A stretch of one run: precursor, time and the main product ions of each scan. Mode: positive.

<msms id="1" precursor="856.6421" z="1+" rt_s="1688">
<mzs>86.0950 87.0200 125.0090 146.9120 184.0341 185.0070 186.0870 653.5411 675.5560 799.6151</mzs>
<intensities>0.088 0.011 0.018 0.029 1.000 0.249 0.081 0.025 0.129 0.043</intensities>
</msms>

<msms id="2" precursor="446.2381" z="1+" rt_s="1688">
<mzs>71.0851 73.0200 91.0240 99.1210 148.9871 149.9900 167.0250 185.0161 186.1790 203.0770 204.1461 205.0740 225.0791 326.0400 342.0650 359.0020 359.4100 359.9940</mzs>
<intensities>0.080 0.276 0.202 1.000 0.178 0.120 0.179 0.097 0.101 0.390 0.369 0.151 0.075 0.072 0.204 0.268 0.088 0.922</intensities>
</msms>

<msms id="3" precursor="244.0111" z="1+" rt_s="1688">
<mzs>55.0320 56.9400 69.0310 72.9310 83.0510 84.9860 112.0270 113.9570 121.0581 129.9211 142.0601 157.9711 159.9731 184.0991 187.8800 215.9990 226.0370 234.0520</mzs>
<intensities>0.814 0.050 0.047 0.224 1.000 0.067 0.072 0.054 0.052 0.030 0.029 0.034 0.176 0.029 0.070 0.118 0.074 0.047</intensities>
</msms>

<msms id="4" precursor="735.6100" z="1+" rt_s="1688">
<mzs>71.0971 85.0500 86.1230 124.9550 146.8860 184.0081 185.0520 294.3120 295.2420 589.6060 611.5630</mzs>
<intensities>0.016 0.012 0.032 0.011 0.037 1.000 0.173 0.037 0.035 0.034 0.030</intensities>
</msms>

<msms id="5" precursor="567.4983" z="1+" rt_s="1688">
<mzs>68.9811 70.9530 81.0301 82.9840 85.0920 95.1300 97.0110 109.0910 111.0460 123.1080 215.1100 237.2610 265.2950 285.2160 311.2120 313.2730 339.3410 549.5021</mzs>
<intensities>0.080 0.050 0.073 0.085 0.065 0.132 0.074 0.083 0.048 0.084 0.051 0.087 0.077 0.250 0.145 0.218 0.138 1.000</intensities>
</msms>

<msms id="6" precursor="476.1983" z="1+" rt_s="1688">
<mzs>142.0211 149.0100 222.0381 226.1210 227.0370 239.1261 240.0421 241.0550 273.0381 296.2470 298.0891 302.0900 345.1631 367.1710 371.2490 371.9780 423.2070 461.4691</mzs>
<intensities>0.338 0.319 0.240 0.209 0.325 0.189 0.272 0.318 0.189 0.205 0.349 0.181 0.305 0.270 0.176 0.315 1.000 0.207</intensities>
</msms>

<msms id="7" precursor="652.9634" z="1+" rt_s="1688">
<mzs>385.7050 386.0790 399.7100 400.7560 427.7780 469.7680 483.7830 484.8481 511.7840 512.1050 526.5430 526.9481 553.8470 558.9561 581.3240 585.7880 619.3830 637.2950</mzs>
<intensities>0.141 0.128 0.063 0.123 0.219 0.321 0.106 0.258 0.238 0.152 0.125 0.290 1.000 0.085 0.282 0.139 0.106 0.165</intensities>
</msms>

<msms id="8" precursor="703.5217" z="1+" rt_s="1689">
<mzs>86.1100 125.0321 184.0721 313.3221 314.3130 339.3290 340.3100 364.2981 365.3030 535.4061 591.4581 647.4910</mzs>
<intensities>0.036 0.014 1.000 0.027 0.028 0.109 0.115 0.027 0.023 0.021 0.037 0.050</intensities>
</msms>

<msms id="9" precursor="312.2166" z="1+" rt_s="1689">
<mzs>57.0111 73.0750 83.9760 91.0420 94.9841 123.0310 137.1360 149.0500 165.0841 221.0280 222.0641 224.9900 226.0181 238.8690 240.0940 249.1710 267.2410 277.1570</mzs>
<intensities>0.849 0.265 0.165 0.180 0.158 0.193 0.179 0.185 0.177 0.544 0.832 0.285 0.382 0.225 1.000 0.700 0.301 0.228</intensities>
</msms>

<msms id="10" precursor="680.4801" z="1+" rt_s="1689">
<mzs>80.9931 99.9660 142.1380 183.9940 264.1270 312.2530 440.2870 495.3441 496.2810 496.7690 497.2510 551.9760 552.4560 553.4140 608.4190 609.4090 646.5540 665.4171</mzs>
<intensities>0.053 0.049 0.193 0.276 0.065 0.054 0.060 0.055 0.417 0.054 0.556 0.067 0.447 0.838 0.220 1.000 0.052 0.445</intensities>
</msms>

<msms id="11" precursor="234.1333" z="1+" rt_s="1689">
<mzs>44.9170 54.9330 57.0331 71.0300 82.9551 89.0450 99.0321 101.0610 111.0820 129.0070 146.9451 150.1011 154.9330 173.0400 178.1600 205.9391 216.0790 217.0621</mzs>
<intensities>0.223 0.127 0.092 0.055 0.099 0.084 0.065 0.157 0.685 0.057 0.145 0.067 0.701 1.000 0.092 0.063 0.050 0.665</intensities>
</msms>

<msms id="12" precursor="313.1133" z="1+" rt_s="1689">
<mzs>55.0010 57.0111 67.0620 68.9850 71.0910 81.1040 83.0750 85.1040 91.0601 95.0571 97.0730 99.0030 109.1210 123.0551 149.0170 223.1120 225.0580 257.1870</mzs>
<intensities>0.015 0.156 0.015 0.021 0.073 0.035 0.032 0.048 1.000 0.052 0.018 0.029 0.024 0.014 0.472 0.013 0.049 0.022</intensities>
</msms>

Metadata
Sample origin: Homo sapiens
MS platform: Orbitrap Eclipse
Method: MS/MS in quadrupole linear ion trap
Material: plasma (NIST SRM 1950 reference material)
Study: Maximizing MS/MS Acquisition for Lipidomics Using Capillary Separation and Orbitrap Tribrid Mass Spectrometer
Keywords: lipidomics, nanoLC, tribrid instrument
